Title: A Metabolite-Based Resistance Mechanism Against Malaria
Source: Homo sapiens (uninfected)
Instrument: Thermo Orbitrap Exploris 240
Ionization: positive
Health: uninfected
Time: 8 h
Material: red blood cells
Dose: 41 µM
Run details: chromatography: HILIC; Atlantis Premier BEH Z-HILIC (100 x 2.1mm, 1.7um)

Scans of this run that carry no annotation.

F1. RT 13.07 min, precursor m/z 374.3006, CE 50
over 50%: m/z 52.193	86.793	128.491	184.845	190.265	286.639

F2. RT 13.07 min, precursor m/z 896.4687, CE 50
over 50%: m/z 110.071	129.103
20 to 50%: m/z 180.978	755.340

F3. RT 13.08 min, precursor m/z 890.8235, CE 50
over 50%: m/z 441.809	445.288

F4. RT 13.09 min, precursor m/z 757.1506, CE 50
over 50%: m/z 84.081	86.096	110.072	120.081
20 to 50%: m/z 96.015	129.102	176.986	216.828

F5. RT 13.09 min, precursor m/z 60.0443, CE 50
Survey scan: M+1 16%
over 50%: m/z 60.044
20 to 50%: m/z 43.018
up to 5%: m/z 42.034

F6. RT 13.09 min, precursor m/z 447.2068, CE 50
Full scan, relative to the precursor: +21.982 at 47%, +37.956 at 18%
over 50%: m/z 53.519	70.451	84.641	91.182	130.335	145.616	175.120

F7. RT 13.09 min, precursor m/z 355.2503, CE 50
over 50%: m/z 52.398	52.451	56.507	92.850	158.756	158.944	181.139	190.576	228.419

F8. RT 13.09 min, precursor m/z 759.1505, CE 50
over 50%: m/z 84.081	85.935	188.824	384.760	554.900

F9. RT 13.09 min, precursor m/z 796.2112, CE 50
over 50%: m/z 110.071	121.676	130.492	232.624	550.493	550.694

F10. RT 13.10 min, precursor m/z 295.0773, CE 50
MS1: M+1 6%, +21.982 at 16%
over 50%: m/z 61.584	70.065	83.731	84.440	94.552	122.956	196.255

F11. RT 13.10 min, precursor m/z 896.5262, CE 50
over 50%: m/z 110.071
20 to 50%: m/z 127.718

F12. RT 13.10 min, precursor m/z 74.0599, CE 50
over 50%: m/z 46.065
5 to 20%: m/z 74.060

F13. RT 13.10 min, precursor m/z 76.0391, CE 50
over 50%: m/z 45.179	55.810	70.320

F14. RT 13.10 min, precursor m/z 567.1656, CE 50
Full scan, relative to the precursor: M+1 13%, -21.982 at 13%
over 50%: m/z 60.371	66.035	166.248	180.254	228.434	462.014

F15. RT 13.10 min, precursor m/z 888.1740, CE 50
over 50%: m/z 111.597	185.368	190.567	262.934	390.538

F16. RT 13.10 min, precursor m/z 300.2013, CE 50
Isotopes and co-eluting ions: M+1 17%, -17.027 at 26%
over 50%: m/z 53.729	62.246	73.698	89.060	93.171	169.437	178.189	180.607	201.667	228.431

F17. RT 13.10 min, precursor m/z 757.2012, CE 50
over 50%: m/z 110.072
20 to 50%: m/z 84.081	86.097	120.081

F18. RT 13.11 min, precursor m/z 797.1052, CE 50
over 50%: m/z 415.412	440.072	442.198	461.584	473.496	514.251	580.915	584.444	615.246	620.513	636.300	661.429	700.683	719.260

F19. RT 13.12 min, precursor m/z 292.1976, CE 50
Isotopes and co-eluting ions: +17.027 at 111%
over 50%: m/z 50.789	51.824	59.418	76.166	85.256	118.086	181.016	258.182

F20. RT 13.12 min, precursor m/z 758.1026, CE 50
over 50%: m/z 83.805	126.114	182.668	200.409

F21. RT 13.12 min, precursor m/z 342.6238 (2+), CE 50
over 50%: m/z 94.915	97.659	111.533	126.457	149.426	185.667	228.426	346.885	351.729	517.582

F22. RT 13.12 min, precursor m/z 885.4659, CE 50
over 50%: m/z 108.329	130.609	392.495	452.366	483.109

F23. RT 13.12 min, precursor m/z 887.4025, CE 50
over 50%: m/z 100.583	111.703	202.877	279.309	568.077

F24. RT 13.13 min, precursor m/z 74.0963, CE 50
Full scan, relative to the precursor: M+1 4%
over 50%: m/z 74.096
5 to 20%: m/z 46.065

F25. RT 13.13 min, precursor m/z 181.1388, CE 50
over 50%: m/z 74.078
20 to 50%: m/z 61.059	121.087	181.139
5 to 20%: m/z 135.114	164.112
up to 5%: m/z 76.094

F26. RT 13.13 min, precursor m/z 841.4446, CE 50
over 50%: m/z 419.796	457.894	479.917

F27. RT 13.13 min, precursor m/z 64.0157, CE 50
over 50%: m/z 49.450

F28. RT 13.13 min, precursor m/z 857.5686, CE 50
over 50%: m/z 187.432	192.152	393.969	408.624

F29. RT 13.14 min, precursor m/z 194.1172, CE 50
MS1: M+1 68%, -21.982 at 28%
over 50%: m/z 135.044
20 to 50%: m/z 58.065	107.049	194.117

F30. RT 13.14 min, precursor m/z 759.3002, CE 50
over 50%: m/z 84.080	94.234	110.071	115.839	167.581	172.689	389.549	421.629
